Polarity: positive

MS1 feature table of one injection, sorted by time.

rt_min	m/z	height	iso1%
0.71	256.944	4.1e1	-
0.71	110.264	3.3e1	-
0.71	105.004	3.0e1	-
0.71	265.930	2.9e1	-
0.71	611.893	2.9e1	-
0.71	614.872	2.5e1	-
0.71	703.807	1.6e1	-
0.71	170.070	1.5e1	-
0.71	110.310	1.4e1	-
0.71	728.866	1.2e1	-
0.71	598.798	1.1e1	-
0.72	123.043	2.8e1	-
0.72	224.904	2.0e1	-
0.72	157.032	1.3e1	-
0.73	215.916	5.4e1	-
0.73	218.987	1.4e1	-
0.74	272.947	2.3e1	-
0.74	158.960	1.5e1	-
0.78	1384.338	6.0e1	-
0.78	1123.471	5.8e1	-
0.78	1334.377	4.1e1	-
0.79	1208.433	7.1e1	60
0.79	954.535	6.8e1	-
0.79	1041.495	6.1e1	-
0.79	1168.424	5.3e1	-
0.79	1083.483	5.1e1	-
0.79	1302.378	6.2e1	-
0.79	967.510	5.0e1	-
0.79	1554.243	4.1e1	-
0.80	448.753	7.2e1	-
0.80	1224.408	3.5e1	-
0.82	854.558	6.0e1	-
0.86	130.965	1.5e1	-
0.87	118.087	6.4e1	-
0.89	159.051	6.5e1	-
0.89	145.053	1.5e1	-
0.90	204.871	2.9e1	-
0.90	314.978	1.6e1	-
0.92	247.043	5.7e1	-
0.92	427.097	4.2e1	-
